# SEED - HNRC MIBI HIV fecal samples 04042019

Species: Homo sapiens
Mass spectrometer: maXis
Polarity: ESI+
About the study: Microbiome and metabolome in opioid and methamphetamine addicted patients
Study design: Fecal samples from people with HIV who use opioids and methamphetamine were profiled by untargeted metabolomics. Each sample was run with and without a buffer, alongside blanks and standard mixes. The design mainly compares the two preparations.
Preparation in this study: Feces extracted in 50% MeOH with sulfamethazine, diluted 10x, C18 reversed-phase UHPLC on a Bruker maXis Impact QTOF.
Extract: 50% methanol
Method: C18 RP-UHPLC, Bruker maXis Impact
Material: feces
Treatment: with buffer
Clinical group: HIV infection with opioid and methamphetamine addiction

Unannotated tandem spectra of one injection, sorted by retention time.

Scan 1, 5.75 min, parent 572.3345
<Mz>120.958 133.088 142.940 147.083 177.115 259.208 289.150 290.152 311.132 569.325</Mz>
<rel_int>5419 1839 1727 1125 889 1771 7524 1054 9999 1067</rel_int>

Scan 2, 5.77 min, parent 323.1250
<Mz>136.924 138.923 154.934 172.948 190.958 223.139 225.160</Mz>
<rel_int>9999 681 3269 1102 551 587 594</rel_int>

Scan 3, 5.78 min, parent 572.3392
<Mz>120.958 133.089 142.939 289.149 290.153 291.150 311.133 522.319 522.821 569.331</Mz>
<rel_int>4777 670 1605 7665 1589 495 9999 876 374 500</rel_int>

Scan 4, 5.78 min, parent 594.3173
<Mz>142.941 256.874 311.132 312.136 313.129 544.329</Mz>
<rel_int>1335 334 9999 1155 310 278</rel_int>

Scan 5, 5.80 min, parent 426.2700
<Mz>136.924 154.935 172.946 285.249 286.257 305.115 306.118 323.126 341.136 359.147</Mz>
<rel_int>9999 3952 1578 1991 451 4704 627 3513 2815 524</rel_int>

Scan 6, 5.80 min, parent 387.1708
<Mz>136.924 138.920 140.916 154.935 172.945 225.155 243.170 305.115 323.126 341.135</Mz>
<rel_int>9999 396 239 4826 1142 270 356 2486 1550 1190</rel_int>

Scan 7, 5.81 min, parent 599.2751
<Mz>142.941 311.132 312.136 313.133 599.274</Mz>
<rel_int>1774 9999 1507 968 654</rel_int>

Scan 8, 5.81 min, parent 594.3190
<Mz>142.942 274.886 311.133 312.136 313.133 425.068 544.331 544.835</Mz>
<rel_int>1576 258 9999 1278 511 265 515 285</rel_int>

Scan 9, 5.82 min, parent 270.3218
<Mz>102.130 158.192 186.226 187.230 270.321</Mz>
<rel_int>1163 465 5522 585 9999</rel_int>

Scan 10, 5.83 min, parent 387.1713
<Mz>136.924 138.920 154.935 172.946 225.157 290.851 305.116 306.117 323.128 341.137</Mz>
<rel_int>9999 335 2846 843 359 309 2484 439 1545 1304</rel_int>

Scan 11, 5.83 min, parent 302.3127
<Mz>102.092 106.089 120.066 136.925 154.934 164.931 172.948 284.299 302.313</Mz>
<rel_int>500 1019 846 8227 2428 531 1093 1976 9999</rel_int>

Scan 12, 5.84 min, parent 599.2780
<Mz>142.941 144.937 311.134 312.137 313.133 599.274</Mz>
<rel_int>1752 218 9999 1246 1075 590</rel_int>

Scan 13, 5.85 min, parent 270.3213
<Mz>85.105 102.128 158.195 186.225 187.230 270.320</Mz>
<rel_int>435 621 768 9042 1279 9999</rel_int>

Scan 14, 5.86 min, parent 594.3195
<Mz>142.941 311.133 312.137 313.136 425.069 544.333 544.836</Mz>
<rel_int>1402 9999 1313 326 260 873 428</rel_int>

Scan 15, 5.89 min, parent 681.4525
<Mz>293.226 294.229 357.287 358.289 415.291 416.294 417.296 433.301</Mz>
<rel_int>2422 259 314 264 9999 2883 274 527</rel_int>

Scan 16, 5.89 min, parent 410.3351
<Mz>121.104 135.119 149.135 161.135 175.152 215.184 221.159 247.174 357.286 358.289</Mz>
<rel_int>922 1396 1294 1468 935 1463 1010 1162 9999 2717</rel_int>

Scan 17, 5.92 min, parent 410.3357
<Mz>135.120 147.119 149.135 215.183 247.175 337.260 355.271 356.275 357.286 358.289</Mz>
<rel_int>1478 1505 1223 1975 1319 3554 5512 1532 9999 2253</rel_int>

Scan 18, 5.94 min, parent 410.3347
<Mz>135.120 149.135 161.137 163.152 215.186 247.174 337.259 355.271 357.287 358.289</Mz>
<rel_int>2829 1326 1774 1542 1373 1373 2212 5371 9999 3147</rel_int>

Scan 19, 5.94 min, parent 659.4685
<Mz>215.183 247.173 275.207 311.134 339.276 355.270 357.286 358.291 359.292 373.282</Mz>
<rel_int>435 458 449 548 739 1113 9999 3310 466 426</rel_int>

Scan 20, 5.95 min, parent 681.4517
<Mz>311.133 357.287 358.289 413.274 415.290 416.295 417.296 433.301 434.309 632.884</Mz>
<rel_int>211 235 249 1224 9999 2744 423 506 209 232</rel_int>

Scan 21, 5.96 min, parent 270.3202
<Mz>102.129 114.130 184.209 186.225 187.228 270.320</Mz>
<rel_int>312 55 317 2751 363 9999</rel_int>

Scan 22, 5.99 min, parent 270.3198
<Mz>85.102 102.129 184.211 186.224 187.227 270.320</Mz>
<rel_int>151 258 255 3049 687 9999</rel_int>

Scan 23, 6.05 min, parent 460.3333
<Mz>89.060 121.069 133.089 165.093 205.160 249.191 299.264 359.210 419.222 443.309</Mz>
<rel_int>2978 5156 4375 5268 7709 4768 4860 4321 9999 2531</rel_int>

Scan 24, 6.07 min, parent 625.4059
<Mz>393.979 455.998 476.006 478.000 540.019 541.024 558.029 622.043 623.046 625.406</Mz>
<rel_int>404 256 342 610 1254 261 422 9999 2685 7157</rel_int>

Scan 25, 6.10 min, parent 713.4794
<Mz>133.092 713.480</Mz>
<rel_int>92 9999</rel_int>

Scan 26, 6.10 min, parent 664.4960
<Mz>87.048 89.064 131.076 133.092 175.105 177.121 178.124 221.150 259.218 647.468</Mz>
<rel_int>1022 4797 1250 9999 1518 5073 654 1374 633 698</rel_int>

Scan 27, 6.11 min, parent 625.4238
<Mz>133.092 177.120 393.991 456.008 478.012 540.034 558.042 622.060 623.063 625.423</Mz>
<rel_int>257 176 153 137 230 621 157 4851 1244 9999</rel_int>

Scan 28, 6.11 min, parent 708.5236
<Mz>87.048 89.064 131.076 133.092 134.095 175.105 177.120 219.133 221.149 708.523</Mz>
<rel_int>1177 4304 1489 9999 790 1662 5497 718 1321 1207</rel_int>

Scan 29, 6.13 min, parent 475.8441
<Mz>89.067 133.097 147.092 173.111 177.127 191.122 305.182 349.213 393.242 437.272</Mz>
<rel_int>9193 9999 7118 2101 3847 3779 2961 2776 3169 3701</rel_int>

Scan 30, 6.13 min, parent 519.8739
<Mz>89.067 133.097 147.093 177.127 191.122 349.213 393.243 437.272 481.302 495.297</Mz>
<rel_int>7187 9999 4001 4023 2274 1909 2044 2529 3318 1579</rel_int>
